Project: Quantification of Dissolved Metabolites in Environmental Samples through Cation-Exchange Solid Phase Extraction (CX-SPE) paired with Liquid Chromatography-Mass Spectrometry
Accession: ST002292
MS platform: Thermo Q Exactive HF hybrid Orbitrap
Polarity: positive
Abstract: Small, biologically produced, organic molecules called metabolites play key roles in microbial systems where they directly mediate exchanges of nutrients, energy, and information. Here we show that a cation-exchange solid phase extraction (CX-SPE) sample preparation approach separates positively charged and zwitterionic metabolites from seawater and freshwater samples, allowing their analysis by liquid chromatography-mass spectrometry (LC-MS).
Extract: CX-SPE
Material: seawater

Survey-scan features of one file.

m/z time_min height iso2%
141.114 9.67 1.6e4 -
105.045 9.68 9.1e4 -
401.248 9.68 1.8e4 -
222.113 9.68 1.8e4 -
91.042 9.68 1.8e4 -
157.134 9.68 1.7e4 -
114.055 9.68 1.6e4 -
496.221 9.68 1.5e4 -
143.045 9.70 3.3e4 -
210.076 9.70 3.2e4 -
243.134 9.70 2.4e4 -
361.603 9.70 2.1e4 -
165.066 9.70 2.1e4 -
138.969 9.70 2.0e4 -
98.985 9.70 1.8e4 -
561.210 9.70 1.5e4 -
335.158 9.72 2.3e4 -
131.126 9.72 1.9e4 -
166.975 9.75 1.1e5 -
105.045 9.75 8.4e4 -
149.060 9.75 1.9e4 -
540.231 9.75 1.9e4 -
220.134 9.75 1.7e4 -
188.128 9.76 2.0e4 -
411.261 9.76 1.5e4 -
176.092 9.78 8.5e4 -
143.082 9.78 6.2e4 -
168.077 9.78 5.5e4 -
129.041 9.78 3.2e4 -
220.155 9.78 3.0e4 -
275.104 9.78 2.8e4 -
245.113 9.78 2.4e4 -
352.260 9.78 2.0e4 -
189.087 9.78 1.8e4 -
289.176 9.78 1.7e4 -
220.119 9.78 1.7e4 -
112.040 9.78 1.6e4 -
164.107 9.79 1.9e4 -
397.580 9.79 1.8e4 -
313.144 9.81 2.4e4 -
98.097 9.81 1.6e4 -
298.177 9.81 1.5e4 -
225.087 9.83 2.6e4 -
141.102 9.83 1.5e4 -
96.056 9.86 7.1e4 -
154.050 9.86 2.4e4 -
98.061 9.86 2.3e4 -
85.052 9.86 1.9e4 -
316.015 9.86 1.8e4 -
230.150 9.86 1.5e4 -
105.045 9.87 9.7e4 -
160.108 9.87 6.8e4 -
112.062 9.87 6.5e4 -
136.076 9.87 2.4e4 -
106.066 9.87 2.1e4 -
525.106 9.87 2.0e4 -
137.071 9.87 1.9e4 -
176.140 9.87 1.7e4 -
506.039 9.87 1.7e4 -
96.058 9.87 1.4e4 -
174.076 9.89 2.1e4 -
456.156 9.89 1.7e4 -
178.987 9.89 1.6e4 -
115.095 9.89 1.6e4 -
215.088 9.89 1.4e4 -
133.064 9.90 2.5e4 -
109.102 9.90 2.4e4 -
120.081 9.90 2.3e4 -
169.097 9.90 2.0e4 -
251.223 9.90 2.0e4 -
97.051 9.90 1.9e4 -
200.103 9.90 1.9e4 -
245.150 9.90 1.6e4 -
171.077 9.90 1.5e4 -
151.062 9.92 5.7e4 -
108.045 9.92 2.1e4 -
369.599 9.92 1.4e4 -
111.017 9.94 3.3e4 -
182.081 9.94 2.2e4 -
113.060 9.94 2.0e4 -
202.180 9.94 2.0e4 -
196.061 9.94 1.9e4 -
314.018 9.95 4.4e4 -
352.047 9.95 3.8e4 -
464.993 9.95 3.7e4 -
250.178 9.95 2.4e4 -
313.997 9.95 1.9e4 -
70.041 9.95 1.7e4 -
85.040 9.95 1.6e4 -
187.144 9.97 5.5e4 -
124.040 9.97 3.4e4 -
84.081 9.97 2.2e4 -
399.347 9.97 2.1e4 -
159.113 9.97 1.7e4 -
219.047 9.99 1.9e4 -
137.107 9.99 1.9e4 -
226.108 9.99 1.8e4 -
104.107 9.99 1.8e4 -
379.592 9.99 1.6e4 -
401.248 9.99 1.6e4 -
